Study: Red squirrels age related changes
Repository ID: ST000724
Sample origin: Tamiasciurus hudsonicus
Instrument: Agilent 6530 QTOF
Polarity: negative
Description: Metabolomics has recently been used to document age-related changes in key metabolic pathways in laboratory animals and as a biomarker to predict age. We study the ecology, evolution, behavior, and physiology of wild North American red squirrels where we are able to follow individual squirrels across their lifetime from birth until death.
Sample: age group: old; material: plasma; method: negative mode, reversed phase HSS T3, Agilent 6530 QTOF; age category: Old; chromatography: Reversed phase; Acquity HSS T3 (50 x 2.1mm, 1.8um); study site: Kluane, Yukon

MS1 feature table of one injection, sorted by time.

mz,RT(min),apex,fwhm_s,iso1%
627.376,18.51,2.1e3,5,54
213.150,18.51,1.6e3,5,-
267.849,18.51,1.4e3,5,-
269.839,18.52,2.9e3,11,-
219.847,18.52,2.8e3,25,-
317.966,18.52,1.8e3,5,-
615.212,18.52,1.7e3,7,-
205.840,18.53,7.5e3,12,-
319.962,18.53,1.7e3,4,-
641.150,18.53,1.6e3,5,-
519.285,18.53,1.3e3,8,-
614.209,18.54,3.8e3,10,-
164.836,18.54,3.1e3,11,-
271.834,18.54,2.6e3,12,-
561.235,18.54,1.9e3,4,45
325.150,18.55,1.8e3,6,-
162.839,18.56,9.0e3,11,-
402.286,18.56,3.4e3,5,-
639.151,18.56,2.0e3,6,-
273.207,18.56,1.8e3,5,-
201.801,18.56,1.7e3,6,-
333.206,18.56,1.5e3,11,27
155.865,18.57,1.6e3,7,-
560.067,18.58,7.0e3,4,40
300.200,18.58,3.4e3,5,21
600.041,18.58,3.2e3,4,28
153.868,18.58,2.3e3,6,-
535.128,18.58,9.2e3,5,35
459.203,18.58,2.7e3,5,32
241.145,18.58,2.3e3,6,-
893.393,18.59,4.4e3,4,61
493.161,18.59,3.9e3,6,29
134.892,18.59,2.3e3,32,-
413.218,18.60,2.7e3,6,27
565.158,18.60,2.2e3,6,-
419.226,18.60,1.4e3,5,-
571.178,18.62,2.1e3,7,-
640.230,18.64,1.8e3,6,33
652.338,18.65,1.5e3,5,38
173.926,18.65,1.5e3,73,-
544.295,18.66,2.6e3,23,37
325.152,18.66,1.9e3,5,-
340.030,18.67,1.7e3,4,-
627.374,18.67,1.4e3,9,39
273.170,18.68,2.3e3,5,-
283.152,18.68,2.3e3,5,-
451.268,18.68,1.4e3,5,31
373.187,18.70,2.4e3,5,-
279.867,18.70,2.0e3,18,-
233.862,18.71,2.1e3,47,-
281.863,18.71,1.3e3,22,-
178.977,18.72,1.9e3,38,-
311.222,18.73,1.6e3,14,24
344.654,18.73,1.3e3,30,-
419.229,18.73,3.5e3,5,25
321.077,18.75,4.2e3,5,22
333.193,18.76,6.3e3,5,-
475.284,18.76,6.1e3,5,26
541.338,18.76,4.9e3,5,-
531.307,18.76,2.2e3,5,36
345.191,18.76,1.5e3,3,-
433.188,18.77,3.2e3,5,26
468.275,18.77,2.3e3,7,37
504.250,18.77,1.4e3,6,36
134.864,18.78,1.6e3,13,-
407.280,18.78,2.1e3,7,33
146.938,18.79,1.4e3,7,-
221.845,18.80,1.5e3,10,-
498.288,18.81,2.5e3,10,-
499.290,18.81,1.4e3,9,-
453.286,18.82,4.4e3,5,33
497.273,18.83,1.9e3,8,-
327.217,18.84,3.6e3,5,25
343.248,18.85,2.0e3,9,31
411.205,18.86,2.9e3,4,27
343.250,18.86,2.0e3,8,-
493.317,18.86,1.9e3,4,48
351.217,18.86,1.5e3,6,28
333.206,18.87,2.2e3,6,24
373.200,18.88,1.4e3,3,-
627.375,18.89,7.7e3,5,38
311.223,18.93,1.9e3,5,22
134.864,18.93,1.4e3,10,-
635.344,18.93,1.3e3,5,-
290.119,18.93,1.4e3,5,-
213.149,18.94,5.9e3,5,13
242.947,18.95,1.7e3,20,-
395.206,18.95,1.7e3,6,-
207.051,18.95,1.3e3,49,-
331.249,18.98,3.0e3,4,23
241.179,18.98,1.6e3,4,-
647.340,18.99,1.3e3,5,31
646.342,19.00,3.9e3,6,31
636.316,19.00,2.4e3,5,-
475.285,19.03,4.3e3,4,30
266.103,19.03,2.6e3,5,-
174.956,19.04,7.1e3,152,-
242.945,19.04,1.9e3,3,-
639.372,19.05,2.7e3,5,43
190.928,19.05,1.8e3,101,-
